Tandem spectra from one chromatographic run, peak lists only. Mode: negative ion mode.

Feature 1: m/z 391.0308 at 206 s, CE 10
above 50% of base peak: 191.0169 348.0473 240.8658
15-50%: 86.9759 189.0571 83.0112 302.2762 231.0118 163.0378 142.0213

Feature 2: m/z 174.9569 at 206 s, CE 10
above 50% of base peak: 130.9659 174.9582
15-50%: 86.9791

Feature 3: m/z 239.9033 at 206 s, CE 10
above 50% of base peak: 196.9058 150.9150 174.9576 132.9064
15-50%: 222.8614 205.8604 149.9070 116.0171 133.9059 160.8908

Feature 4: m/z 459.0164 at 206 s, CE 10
above 50% of base peak: 239.9108 189.0553 174.9563 391.0287 371.0345 406.9657
15-50%: 443.1069 162.0293 141.1864 179.0356

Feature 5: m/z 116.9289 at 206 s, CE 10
above 50% of base peak: 116.9288

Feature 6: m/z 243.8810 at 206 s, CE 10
above 50% of base peak: 174.9822

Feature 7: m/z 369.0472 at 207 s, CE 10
above 50% of base peak: 209.0337 85.0280 209.0279 191.0188 164.9257
15-50%: 147.0284 304.9427 173.0085 145.8310 268.1669

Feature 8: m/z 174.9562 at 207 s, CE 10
above 50% of base peak: 156.9678

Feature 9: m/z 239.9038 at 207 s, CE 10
above 50% of base peak: 130.9650 151.9258 225.8704
15-50%: 161.8734 162.8946 220.8637

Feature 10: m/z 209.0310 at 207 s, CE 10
above 50% of base peak: 191.0199 147.9390

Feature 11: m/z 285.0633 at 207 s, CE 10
above 50% of base peak: 195.9097 153.0194 222.8876
15-50%: 131.8973 285.0639 109.0288

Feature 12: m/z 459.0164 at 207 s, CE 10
above 50% of base peak: 348.0424 390.8774 264.8663 151.0010 359.8138
15-50%: 134.0628 177.0166 212.9978 294.8278 347.0342

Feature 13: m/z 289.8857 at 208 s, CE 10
above 50% of base peak: 161.0292 199.8972
15-50%: 201.8887 245.8994 180.9139 155.9514 226.8747 148.9003 243.8900

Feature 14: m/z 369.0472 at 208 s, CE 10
above 50% of base peak: 85.0293 147.0302 209.0271 210.0332
15-50%: 133.0169 133.0295 369.0464 235.9286 219.8532 135.0466

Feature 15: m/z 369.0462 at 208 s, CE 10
above 50% of base peak: 134.0399 85.0294 210.2509 134.0350 71.0149
15-50%: 147.0334 209.0341 192.0333 191.0218 178.8243

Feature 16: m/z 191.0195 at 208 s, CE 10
above 50% of base peak: 148.8988

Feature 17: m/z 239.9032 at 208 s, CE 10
above 50% of base peak: 150.9159
15-50%: 222.8606 132.9056 196.9777 199.0949 150.9233 149.0341 223.8646 181.8633

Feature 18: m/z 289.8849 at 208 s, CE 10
above 50% of base peak: 244.9755 209.8573
15-50%: 207.8578 245.8590 227.8571

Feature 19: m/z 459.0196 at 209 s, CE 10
above 50% of base peak: 179.0425
15-50%: 391.0309 222.8499 189.0546 278.8588 440.7812 112.9858 299.0066 347.0421 334.9487

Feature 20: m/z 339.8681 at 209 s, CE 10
above 50% of base peak: 251.8685
15-50%: 190.9262 231.8399

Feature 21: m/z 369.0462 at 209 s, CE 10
above 50% of base peak: 209.0302 85.0289 108.0224 191.0190 174.9559 133.0273
15-50%: 147.0290 123.0480 133.0364 177.0174

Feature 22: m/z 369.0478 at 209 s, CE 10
above 50% of base peak: 269.1724 209.0278 85.0307
15-50%: 75.0063 281.0722 278.8595 113.0090 331.7059 245.0747 189.0580

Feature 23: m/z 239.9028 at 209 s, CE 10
above 50% of base peak: 132.9042 239.9008 174.9560
15-50%: 152.9224 150.9130 162.8967 130.9076

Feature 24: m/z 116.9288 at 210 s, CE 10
above 50% of base peak: 116.9279

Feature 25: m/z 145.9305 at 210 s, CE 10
above 50% of base peak: 102.9326

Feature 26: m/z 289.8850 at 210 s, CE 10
above 50% of base peak: 207.8679 207.8567 243.8896 204.9059
15-50%: 201.8899 228.8617 184.0628 227.8777 229.8703

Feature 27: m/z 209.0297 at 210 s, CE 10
above 50% of base peak: 85.0289 145.9280

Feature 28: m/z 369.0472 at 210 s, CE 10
above 50% of base peak: 85.0282 91.8928
15-50%: 151.9238 278.8551 209.0301 290.7954 129.0166 279.8065 363.7738 280.1478

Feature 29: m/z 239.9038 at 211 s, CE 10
above 50% of base peak: 195.9073 130.9650 224.8523
15-50%: 150.9157

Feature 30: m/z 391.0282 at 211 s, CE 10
above 50% of base peak: 324.8653 213.0011 231.0188 311.0193
15-50%: 134.0368 141.0176 195.9122 122.0404 373.0147 258.9164

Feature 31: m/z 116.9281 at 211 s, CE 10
above 50% of base peak: 99.9276
15-50%: 116.9303

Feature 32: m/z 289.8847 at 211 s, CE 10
above 50% of base peak: 227.8476 245.8740 245.8968 159.9011
15-50%: 246.8507 247.8897 208.8672 211.8590 247.8701 245.8624

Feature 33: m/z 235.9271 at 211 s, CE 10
above 50% of base peak: 220.8624 131.8995 102.9540

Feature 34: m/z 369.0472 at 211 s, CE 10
above 50% of base peak: 85.0295 85.0323 133.0284 369.0455 147.0325 200.8848 191.0190 209.0291
15-50%: 193.0253 211.8804

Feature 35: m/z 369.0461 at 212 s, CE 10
above 50% of base peak: 85.0290
15-50%: 156.8591 209.0276 218.7527 129.0193 227.2140 102.0279 133.0321
4-15%: 191.0168 191.9061

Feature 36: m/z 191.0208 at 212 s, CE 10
above 50% of base peak: 97.0421

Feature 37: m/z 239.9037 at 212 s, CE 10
above 50% of base peak: 131.8961 194.9030 223.8546 160.9051
15-50%: 174.9576 152.9195 148.9239 132.9064

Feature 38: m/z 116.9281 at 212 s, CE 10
above 50% of base peak: 88.8299

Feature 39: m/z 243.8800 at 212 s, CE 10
above 50% of base peak: 208.8735
15-50%: 70.0473

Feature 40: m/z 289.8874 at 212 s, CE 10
above 50% of base peak: 227.8763 227.8893 207.8746 228.8572 271.8780 100.9326 155.9590 225.8659

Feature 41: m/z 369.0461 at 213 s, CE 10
above 50% of base peak: 209.0297 85.0299 123.0478
15-50%: 261.8403 191.0177 186.1027 303.8480 191.0219 180.0439 262.8388

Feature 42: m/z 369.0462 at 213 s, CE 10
above 50% of base peak: 140.9557 284.9637 209.0285 362.0928 85.0306 133.0159
15-50%: 154.1531 85.0272 133.0308 178.0256

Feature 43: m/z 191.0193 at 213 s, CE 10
above 50% of base peak: 107.9535 161.9085

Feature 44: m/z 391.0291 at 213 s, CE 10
above 50% of base peak: 85.0310 266.8839 189.0551 391.0286 221.0444 348.8304 346.8448 347.1149 372.7481
15-50%: 283.1346

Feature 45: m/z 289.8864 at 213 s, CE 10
above 50% of base peak: 201.9086 236.0705 148.8888 245.8645
15-50%: 201.8857

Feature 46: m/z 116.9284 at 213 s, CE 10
above 50% of base peak: 116.9279 115.0106

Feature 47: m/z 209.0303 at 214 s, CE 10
above 50% of base peak: 155.9708

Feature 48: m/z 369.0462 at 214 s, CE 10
above 50% of base peak: 85.0289 278.8134 254.8572 324.8680
15-50%: 71.0149 164.0443 119.8962 254.8733

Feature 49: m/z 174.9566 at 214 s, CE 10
above 50% of base peak: 160.9401 102.9725 117.8772
15-50%: 86.9767

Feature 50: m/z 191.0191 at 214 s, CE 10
above 50% of base peak: 102.9507

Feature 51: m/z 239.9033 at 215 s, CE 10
above 50% of base peak: 225.8873 194.9037
15-50%: 223.8418 152.9114 130.9641 151.9163 225.8708 149.9077 162.8952

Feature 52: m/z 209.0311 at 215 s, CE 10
above 50% of base peak: 194.8641 96.9612
15-50%: 85.0310 161.9072

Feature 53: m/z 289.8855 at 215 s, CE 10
above 50% of base peak: 103.9360
15-50%: 107.6455 227.8862 201.8898 90.7363

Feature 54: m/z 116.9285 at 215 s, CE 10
above 50% of base peak: 116.9279 99.9257

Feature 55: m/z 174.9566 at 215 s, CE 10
above 50% of base peak: 84.9624 130.9814
15-50%: 86.9771 86.9731 130.9671

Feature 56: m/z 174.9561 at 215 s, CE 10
above 50% of base peak: 174.9585
15-50%: 86.9751 87.0849

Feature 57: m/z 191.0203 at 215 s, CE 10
above 50% of base peak: 176.8949 99.9264 101.9507
15-50%: 172.0953 176.9501

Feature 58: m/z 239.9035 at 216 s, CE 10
above 50% of base peak: 150.9146 147.8954
15-50%: 221.8487 130.9650
4-15%: 151.8958 221.8295 149.9057

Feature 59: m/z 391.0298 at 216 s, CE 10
above 50% of base peak: 391.0255
15-50%: 278.8510 148.9024 262.8707 376.7919 240.8382
4-15%: 308.7835

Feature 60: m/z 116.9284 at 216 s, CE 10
above 50% of base peak: 116.9350

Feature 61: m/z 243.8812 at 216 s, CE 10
above 50% of base peak: 174.9496 156.8892 148.8987 226.8748
15-50%: 216.8845

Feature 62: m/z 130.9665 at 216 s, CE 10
above 50% of base peak: 111.3615

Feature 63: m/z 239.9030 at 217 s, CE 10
above 50% of base peak: 130.9640 150.9150 225.8692 151.8976
15-50%: 222.8381

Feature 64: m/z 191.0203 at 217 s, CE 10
above 50% of base peak: 109.0244
15-50%: 85.0294 102.9482

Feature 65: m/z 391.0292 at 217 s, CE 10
above 50% of base peak: 134.0374 263.9730 133.0287
15-50%: 257.8250 85.0330 179.0350 349.0723 375.0031 348.0449 201.0174

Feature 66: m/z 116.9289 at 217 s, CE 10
above 50% of base peak: 116.9295

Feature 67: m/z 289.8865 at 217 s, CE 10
above 50% of base peak: 227.8576 246.9915 203.9048 225.8684 244.8934 245.8659
15-50%: 155.9514 174.9566 177.8867

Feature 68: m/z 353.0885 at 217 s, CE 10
above 50% of base peak: 191.0563
4-15%: 353.0899 192.0581
below 4%: 135.0441

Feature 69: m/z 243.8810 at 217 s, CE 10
above 50% of base peak: 172.8905 229.8725
15-50%: 233.8820

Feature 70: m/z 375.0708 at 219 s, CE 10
above 50% of base peak: 375.0692
15-50%: 179.0369 161.0250 135.0467 180.0409
4-15%: 158.0284 213.8312 201.0192 129.0179 93.0341

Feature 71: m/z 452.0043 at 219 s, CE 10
above 50% of base peak: 391.0123
15-50%: 391.0270 334.0151 191.0549 262.9636 155.8632 437.0108 348.8194 362.0181 408.0139

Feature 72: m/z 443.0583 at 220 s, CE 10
above 50% of base peak: 375.0704
15-50%: 174.9548 410.9652 375.0923 161.0233 407.0027
4-15%: 397.0501 424.8856 261.8863 387.9609

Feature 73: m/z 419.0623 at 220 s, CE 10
above 50% of base peak: 375.0756 375.0661
15-50%: 135.0448
4-15%: 380.8128 376.0792 282.8044 185.0583 201.0212 216.0611 133.0349

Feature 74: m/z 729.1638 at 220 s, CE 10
above 50% of base peak: 683.3448 729.1567 307.0803
15-50%: 506.6727 637.3815 640.8563 712.1264 375.0655 598.0103 681.9724

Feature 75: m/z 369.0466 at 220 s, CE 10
above 50% of base peak: 189.0555 134.0373 191.0223 133.0278 219.0791 191.0546 333.0639
15-50%: 260.9176 67.0198 177.0195

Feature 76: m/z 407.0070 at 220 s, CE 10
above 50% of base peak: 275.9749 200.9914
15-50%: 248.9854 317.8297 136.0519 161.0135 252.9604 269.8526 375.0837 201.0149

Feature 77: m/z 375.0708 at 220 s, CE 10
above 50% of base peak: 375.0675
15-50%: 135.0448 179.0507 201.0150 213.0358
4-15%: 263.8343 135.0488 237.8667 207.9576 150.9133

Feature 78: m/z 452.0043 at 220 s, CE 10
above 50% of base peak: 206.9784 392.0148 164.0525 272.9847 452.0055 191.0572
15-50%: 262.9673 301.0044 301.9896 409.0189

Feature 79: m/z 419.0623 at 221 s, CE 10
above 50% of base peak: 375.0676 375.0793 376.0771
15-50%: 201.0178 179.0338 249.8368 327.9488 135.0406 351.0890 288.0324

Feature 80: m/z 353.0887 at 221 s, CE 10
above 50% of base peak: 191.0562
15-50%: 191.0618 296.2654
4-15%: 87.9573 206.8501 116.1524 192.0606 173.0445 243.9683 192.8560

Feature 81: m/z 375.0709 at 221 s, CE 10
above 50% of base peak: 201.0210 194.9098 150.9188 298.8177
15-50%: 167.0826 130.9624 303.8212

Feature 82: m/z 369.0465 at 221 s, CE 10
above 50% of base peak: 177.0195 369.0431 209.0553 135.0469
15-50%: 190.8505 191.0229 256.9079 105.0311 147.0244 239.2476

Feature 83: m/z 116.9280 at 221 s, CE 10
above 50% of base peak: 116.9326

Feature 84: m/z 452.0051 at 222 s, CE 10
above 50% of base peak: 384.0570 374.1993 244.9174 285.8316 227.8819
15-50%: 235.9689 321.8279 329.0737 387.8098 272.9749

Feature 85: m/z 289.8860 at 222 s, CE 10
above 50% of base peak: 225.8687 151.4990
15-50%: 127.9229 159.9792 195.3456

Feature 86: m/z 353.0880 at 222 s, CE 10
above 50% of base peak: 191.0556 285.9066
15-50%: 123.0319 76.0181 264.7321 324.9563 74.0275 66.8858 282.0461 335.8736

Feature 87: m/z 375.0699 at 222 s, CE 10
above 50% of base peak: 241.9187 375.0687 160.0205 134.0356 332.9872 357.8364 280.8691 251.0724
15-50%: 357.0167 135.0473

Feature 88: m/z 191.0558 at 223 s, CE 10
above 50% of base peak: 151.0440
15-50%: 79.4181

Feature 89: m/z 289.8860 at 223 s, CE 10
above 50% of base peak: 201.8973
15-50%: 143.0391 203.9014 136.9275 231.9599 200.8592 227.8464 243.8797

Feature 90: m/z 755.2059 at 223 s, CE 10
above 50% of base peak: 593.1533 755.2092 593.2375
15-50%: 287.0453 665.6443 690.5999 578.2159 703.1136 609.1462
4-15%: 589.5458

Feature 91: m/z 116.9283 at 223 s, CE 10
above 50% of base peak: 116.9323

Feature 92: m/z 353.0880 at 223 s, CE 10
above 50% of base peak: 191.0574 173.0438 223.8730
15-50%: 135.0433 219.8998 217.8179 181.0356 190.0422 294.8313 192.0606

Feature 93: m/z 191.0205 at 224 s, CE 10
above 50% of base peak: 102.9485

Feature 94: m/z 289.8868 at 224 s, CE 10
above 50% of base peak: 244.8453 226.8743 227.8481
15-50%: 201.8868 150.9135 203.9046

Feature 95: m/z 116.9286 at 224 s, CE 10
above 50% of base peak: 101.9244 99.9279 116.9303

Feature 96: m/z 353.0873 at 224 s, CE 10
above 50% of base peak: 191.0536 200.8662 179.0323
15-50%: 218.8763 206.8488 222.8453 180.8061 288.9308 206.8254 308.8947

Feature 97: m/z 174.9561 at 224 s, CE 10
above 50% of base peak: 71.5258

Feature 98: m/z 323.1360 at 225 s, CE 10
above 50% of base peak: 201.8744 239.9006 120.0546
15-50%: 149.9044 138.9721

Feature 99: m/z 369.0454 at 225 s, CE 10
above 50% of base peak: 133.0272 101.9407 85.0279 218.0910 190.9273
15-50%: 133.0370 251.8698 191.0229 145.9412

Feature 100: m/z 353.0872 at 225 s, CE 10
above 50% of base peak: 191.0635 206.8525 218.8658
15-50%: 130.8889 222.8537 115.0015 148.8970 193.0576 310.8280 192.0560

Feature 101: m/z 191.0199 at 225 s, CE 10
above 50% of base peak: 191.0602
15-50%: 191.0533

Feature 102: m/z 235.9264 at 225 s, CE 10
above 50% of base peak: 101.9419 146.9328 118.9663 57.9505 143.8877
15-50%: 220.8329 145.9283 149.9070

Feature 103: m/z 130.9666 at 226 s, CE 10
above 50% of base peak: 93.6255

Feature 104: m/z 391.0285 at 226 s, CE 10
above 50% of base peak: 357.0280 138.9969 151.0034 179.0321 302.8649 231.0122 348.8558 116.9193 347.0368 303.0445

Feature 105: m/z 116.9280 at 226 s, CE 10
above 50% of base peak: 116.9297 116.9348

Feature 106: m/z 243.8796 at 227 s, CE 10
above 50% of base peak: 178.9483 184.8869 209.8027 230.7799

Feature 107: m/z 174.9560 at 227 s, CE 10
above 50% of base peak: 130.9663

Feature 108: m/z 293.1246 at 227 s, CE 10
above 50% of base peak: 256.8930 210.9645 131.0730 293.1272 238.8966 156.9632
15-50%: 233.8279

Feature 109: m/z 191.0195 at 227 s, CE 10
above 50% of base peak: 159.8917 79.0931 160.5659

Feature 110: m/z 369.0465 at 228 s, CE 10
above 50% of base peak: 85.0308 191.0198
15-50%: 149.0619 99.0071 216.8272 273.8895 243.8075
4-15%: 322.9649

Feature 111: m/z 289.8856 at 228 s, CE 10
above 50% of base peak: 173.8939 225.8721 229.8418

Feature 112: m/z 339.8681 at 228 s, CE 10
above 50% of base peak: 222.9172 141.1274 251.8732
15-50%: 271.9645 233.8564

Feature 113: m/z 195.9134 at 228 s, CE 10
above 50% of base peak: 149.9095
15-50%: 115.0262 151.9174 135.9920

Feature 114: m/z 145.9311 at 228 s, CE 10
above 50% of base peak: 118.9701

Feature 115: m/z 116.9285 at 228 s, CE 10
above 50% of base peak: 116.9284 99.9252

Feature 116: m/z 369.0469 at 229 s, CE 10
above 50% of base peak: 191.0213 355.3207
15-50%: 323.8525 278.8544 234.1370 190.9304 219.8673 85.0289 101.9418 324.8599

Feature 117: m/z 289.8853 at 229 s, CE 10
above 50% of base peak: 159.0470 203.9099 247.0165 246.8787 245.8694
15-50%: 201.8837

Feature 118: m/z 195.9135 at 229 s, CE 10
above 50% of base peak: 152.8952
15-50%: 134.9222

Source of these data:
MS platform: Waters SYNAPT G2-S
